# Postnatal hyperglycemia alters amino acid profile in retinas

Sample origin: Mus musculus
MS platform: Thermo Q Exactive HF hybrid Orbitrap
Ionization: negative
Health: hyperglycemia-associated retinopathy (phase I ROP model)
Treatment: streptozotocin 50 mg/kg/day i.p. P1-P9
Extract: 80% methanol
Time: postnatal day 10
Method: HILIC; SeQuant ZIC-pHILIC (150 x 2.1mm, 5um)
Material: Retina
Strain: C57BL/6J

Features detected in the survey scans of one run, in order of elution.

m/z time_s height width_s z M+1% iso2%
167.0139 335 2.5e4 18 - - -
135.0300 335 1.9e4 5 - - -
165.9776 336 6.2e4 9 - - -
106.0198 336 5.2e4 11 - - -
110.9973 336 3.3e4 11 - - -
378.1165 336 3.1e4 13 - - -
115.0388 337 1.5e5 32 - - -
147.0665 337 9.3e4 8 - - -
162.0220 337 7.0e4 23 - - -
161.0822 337 5.1e4 48 - - -
455.0966 337 5.1e4 12 - - -
477.0785 337 1.9e4 12 - - -
222.0765 339 1.9e5 23 1 11 -
134.0743 339 9.7e4 8 - - -
210.0778 339 4.0e4 44 - - -
230.1391 339 2.0e4 15 - - -
192.0327 340 7.8e4 30 - - -
103.0575 340 3.7e4 11 - - -
128.9406 340 2.7e4 14 - - -
187.1079 340 2.0e4 32 - - -
94.9960 340 1.8e4 39 - - -
105.0446 341 1.2e5 46 - - -
106.0593 341 6.3e4 46 - - -
158.0461 341 5.2e4 9 - - -
117.0194 341 4.8e4 33 - - -
184.0620 341 4.7e4 26 - - -
116.0242 341 4.5e4 43 - - -
174.0776 341 4.5e4 25 - - -
230.1041 341 3.1e4 34 - - -
135.0300 341 2.9e4 8 - - -
251.1044 341 2.0e4 36 - - -
160.0699 341 1.9e4 31 - - -
119.0350 341 1.9e4 21 - - -
106.0205 343 4.7e4 11 - - -
372.0535 343 2.4e4 33 - - -
134.0174 344 1.5e5 13 - - -
160.0619 344 3.6e4 16 - - -
103.0196 344 3.3e4 13 - - -
147.0665 345 1.2e5 36 - - -
489.1739 345 4.3e4 12 1 23 -
220.0391 345 4.0e4 17 - - -
106.0599 345 3.9e4 12 - - -
193.0722 345 2.3e4 30 - - -
268.0933 345 2.0e4 24 - - -
134.0736 346 1.8e5 13 1 6 -
176.0377 346 4.9e4 20 - - -
235.0753 346 3.9e4 22 - - -
185.0824 346 3.3e4 24 - - -
176.0567 346 2.3e4 24 - - -
107.0550 346 1.9e4 28 - - -
220.0278 346 1.9e4 13 - - -
332.0610 348 7.3e4 26 - - -
304.0629 348 7.2e4 16 - - -
477.1772 348 4.6e4 22 - - -
103.0578 348 3.9e4 12 - - -
443.1352 348 3.8e4 13 1 17 -
103.0203 348 3.7e4 12 - - -
242.1042 348 2.0e4 19 - - -
346.0153 348 2.0e4 16 - - -
541.1721 349 1.7e5 16 1 22 -
328.0636 349 1.7e5 31 1 13 -
555.1683 349 1.5e5 19 1 19 -
456.1306 349 1.2e5 15 1 16 -
394.0355 349 4.5e4 28 - - -
504.2215 349 3.1e4 19 - - -
487.1254 349 2.7e4 12 - - -
326.0735 349 2.6e4 15 - - -
637.1607 349 2.5e4 17 - - -
312.0947 349 2.5e4 16 - - -
327.1056 349 2.2e4 20 - - -
325.1071 349 2.1e4 18 - - -
348.0135 349 2.0e4 25 - - -
448.0404 349 1.8e4 33 - - -
203.0931 351 3.8e4 24 - - -
577.1504 351 3.6e4 21 - - -
499.1594 351 2.4e4 25 - - -
237.0544 351 2.3e4 20 - - -
133.0396 351 2.3e4 19 - - -
103.0025 351 2.0e4 16 - - -
178.0611 351 2.0e4 25 - - -
134.0175 352 1.7e5 9 1 5 -
267.0866 352 6.3e4 24 - - -
540.1759 352 4.7e4 18 - - -
217.1186 352 3.8e4 21 - - -
155.0451 352 3.8e4 22 - - -
436.1947 352 2.8e4 21 - - -
378.1226 352 2.4e4 12 - - -
266.0098 352 2.4e4 20 - - -
303.0691 352 2.4e4 16 - - -
471.1303 352 1.9e4 17 - - -
284.1612 352 1.8e4 9 - - -
133.0147 353 4.4e4 21 - - -
223.0753 353 3.4e4 22 - - -
187.0617 353 3.4e4 9 - - -
158.0462 354 3.3e4 42 - - -
132.0386 354 2.2e4 34 - - -
136.0184 357 9.6e4 18 - - -
131.0702 357 6.7e4 29 - - -
160.0603 357 3.6e4 16 - - -
443.0730 357 1.8e4 21 - - -
134.0186 358 1.0e5 10 - - -
195.0324 358 3.4e4 19 - - -
421.0910 358 3.0e4 17 - - -
134.0073 360 4.9e4 18 - - -
378.0725 360 3.2e4 12 - - -
309.1123 361 1.3e5 26 - - -
134.0749 361 6.4e4 14 - - -
187.0617 361 3.0e4 29 - - -
189.0032 362 9.1e4 26 - - -
146.0811 362 7.8e4 26 - - -
507.1821 362 4.3e4 18 - - -
153.9933 362 1.9e4 20 - - -
391.1042 364 6.6e4 14 1 11 -
219.0999 364 2.5e4 23 - - -
236.0922 365 4.5e4 23 - - -
281.0987 366 9.0e4 20 1 10 -
343.1177 366 8.0e4 14 - - -
241.0881 366 2.5e4 20 - - -
322.0767 367 3.9e4 20 - - -
126.0020 367 2.7e4 17 - - -
161.0081 367 2.4e4 23 - - -
254.0795 367 1.9e4 24 - - -
262.0669 369 9.6e4 19 1 10 -
459.1960 369 3.5e4 18 - - -
196.1335 369 2.0e4 26 - - -
218.0451 370 5.7e4 12 - - -
218.1617 370 5.5e4 12 - - -
137.0345 370 4.8e4 26 - - -
346.0493 370 3.5e4 18 - - -
144.0290 370 2.4e4 23 - - -
185.0823 370 2.3e4 26 - - -
220.1095 370 2.1e4 19 - - -
392.0686 371 7.2e4 15 1 10 -
197.0420 371 2.5e4 17 - - -
206.0460 371 2.2e4 25 - - -
110.9568 372 7.9e4 13 - - -
188.0553 372 5.1e4 19 - - -
166.9564 374 4.8e4 23 - - -
106.0600 374 2.5e4 27 - - -
133.0508 375 1.6e5 13 - - -
122.9664 375 5.5e4 25 - - -
228.9312 375 5.0e4 21 - - -
106.0201 375 3.5e4 32 - - -
180.0405 375 1.9e4 19 - - -
117.0545 376 6.4e4 30 - - -
274.1116 376 6.3e4 30 - - -
385.1286 376 4.0e4 11 - - -
294.9033 376 1.9e4 17 - - -
172.9569 378 1.8e5 21 - - -
188.9384 378 8.0e4 23 - - -
162.9590 378 6.7e4 27 - - -
184.9670 378 3.9e4 26 - - -
400.1610 378 2.1e4 9 - - -
134.9719 378 2.0e4 17 - - -
154.9463 378 2.0e4 24 - - -
148.0063 379 1.3e5 19 - - -
339.9828 379 4.3e4 11 - - -
301.0721 379 4.0e4 11 - - -
121.0283 379 3.2e4 54 - - -
462.1733 379 2.7e4 13 - - -
194.9390 379 2.7e4 20 - - -
251.0781 379 2.7e4 20 - - -
218.0078 379 2.3e4 10 - - -
215.1283 379 1.9e4 26 - - -
88.0392 380 1.2e5 23 - - -
227.9918 380 3.9e4 16 - - -
112.0392 380 2.7e4 37 - - -
293.9639 380 2.4e4 12 - - -
355.0158 380 1.9e4 12 - - -
187.9989 382 1.1e5 13 - - -
164.0567 383 1.4e5 18 1 7 -
203.0317 383 7.8e4 14 - - -
96.9763 383 5.9e4 176 - - -
181.0053 383 3.6e4 11 - - -
243.0246 383 3.3e4 12 - - -
165.9779 383 3.3e4 13 - - -
256.9189 383 2.2e4 11 - - -
190.0170 384 1.2e5 19 - - -
163.0390 386 6.6e4 20 1 13 -
106.0594 386 4.1e4 16 - - -
392.0768 386 3.4e4 14 - - -
167.0162 386 2.8e4 20 - - -
144.0654 386 2.7e4 23 - - -
278.1241 386 1.8e4 19 - - -
135.0440 387 1.1e5 19 1 10 -
432.0690 387 4.2e4 13 - - -
133.0508 388 1.4e5 12 - - -
147.0665 388 8.5e4 23 - - -
93.0002 388 7.6e4 30 - - -
104.0242 388 2.5e4 8 - - -
216.0870 390 6.7e4 26 - - -
371.0082 390 3.6e4 13 - - -
231.0439 390 3.1e4 19 - - -
469.0837 390 1.9e4 12 - - -
203.8336 390 1.9e4 40 - - -
305.0363 391 1.1e5 19 - - -
111.0400 391 9.9e4 9 - - -
434.0871 391 4.2e4 15 - - -
187.1078 391 2.0e4 29 - - -
110.9973 393 1.2e5 9 - - -
